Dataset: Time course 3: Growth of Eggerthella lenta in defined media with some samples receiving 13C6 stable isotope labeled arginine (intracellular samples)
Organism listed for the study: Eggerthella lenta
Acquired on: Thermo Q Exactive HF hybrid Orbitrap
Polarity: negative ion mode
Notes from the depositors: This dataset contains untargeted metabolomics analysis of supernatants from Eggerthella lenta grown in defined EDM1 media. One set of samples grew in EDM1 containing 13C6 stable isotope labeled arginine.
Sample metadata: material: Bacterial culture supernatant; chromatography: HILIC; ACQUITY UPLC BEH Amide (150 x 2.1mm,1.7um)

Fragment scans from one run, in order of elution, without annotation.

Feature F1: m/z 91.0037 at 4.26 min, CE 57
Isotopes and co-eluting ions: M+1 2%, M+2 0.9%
68.5249	999
52.7482	909

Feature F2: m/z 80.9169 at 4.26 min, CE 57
80.9169	999

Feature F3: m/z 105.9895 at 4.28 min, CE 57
59.9964	999
105.9894	97

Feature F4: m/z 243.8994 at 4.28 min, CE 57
61.9883	999
243.8998	401
197.9065	162
162.8389	72

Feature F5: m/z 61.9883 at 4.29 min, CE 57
61.9883	999

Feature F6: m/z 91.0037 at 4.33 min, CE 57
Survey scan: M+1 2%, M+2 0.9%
76.1411	999
71.1750	890

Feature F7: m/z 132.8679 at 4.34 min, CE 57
132.8679	999
69.5251	15
72.3834	15
78.6941	13
90.4420	13
93.0928	13
86.3385	13
89.6370	13
55.5002	13

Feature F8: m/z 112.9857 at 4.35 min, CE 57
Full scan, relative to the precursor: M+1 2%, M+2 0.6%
68.9958	999

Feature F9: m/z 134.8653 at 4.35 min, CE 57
134.8654	999
93.5767	15
131.3438	13
87.3619	12

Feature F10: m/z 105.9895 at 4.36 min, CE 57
59.9964	999
105.9891	128

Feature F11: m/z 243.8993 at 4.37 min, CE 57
61.9883	999
243.9002	303
197.9066	171
199.9419	97
99.9258	63
155.9514	42

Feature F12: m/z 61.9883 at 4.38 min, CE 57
61.9883	999

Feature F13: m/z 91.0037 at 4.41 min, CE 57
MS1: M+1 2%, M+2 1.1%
59.5298	999
51.2966	998
60.1704	945

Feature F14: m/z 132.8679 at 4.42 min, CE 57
132.8679	999
104.9097	14
103.0939	12

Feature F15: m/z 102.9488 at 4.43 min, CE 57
59.0137	999

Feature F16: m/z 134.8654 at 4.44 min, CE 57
134.8654	999
109.9418	15
64.0530	9

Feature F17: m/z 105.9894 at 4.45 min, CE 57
59.9964	999
105.9894	126

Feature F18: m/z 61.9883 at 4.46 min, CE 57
61.9883	999

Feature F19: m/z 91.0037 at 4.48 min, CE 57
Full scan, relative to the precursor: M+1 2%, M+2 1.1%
83.9917	999
76.8955	988
64.0427	898
79.8796	854
53.9021	852
71.9683	787
66.0678	785
50.9059	766
82.0634	761
72.0991	749

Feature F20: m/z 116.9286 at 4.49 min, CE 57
116.9286	999
99.9258	849
73.0295	408
99.0089	40

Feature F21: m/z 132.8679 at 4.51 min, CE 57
132.8679	999
64.1073	13
70.6588	11
54.1952	11

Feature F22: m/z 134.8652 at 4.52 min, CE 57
134.8654	999
109.9419	14

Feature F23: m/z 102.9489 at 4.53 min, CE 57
59.0137	999
87.9253	45

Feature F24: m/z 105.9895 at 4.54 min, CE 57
59.9964	999
105.9896	119

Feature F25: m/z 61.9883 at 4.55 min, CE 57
61.9883	999

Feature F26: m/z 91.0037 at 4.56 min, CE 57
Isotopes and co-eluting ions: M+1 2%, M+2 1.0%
62.3898	999
79.7164	979
63.6011	841
58.6067	815
87.0274	776
73.2693	763

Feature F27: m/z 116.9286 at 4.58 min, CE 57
116.9285	999
99.9258	604
73.0295	430
99.0088	44

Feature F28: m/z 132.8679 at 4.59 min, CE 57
132.8679	999
116.1236	13
52.9168	11
56.0864	11
71.8969	11

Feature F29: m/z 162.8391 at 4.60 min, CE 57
162.8391	999
61.9883	147
84.0454	64
95.9939	23

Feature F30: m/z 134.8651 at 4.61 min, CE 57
134.8654	999
118.1234	12
104.9142	11
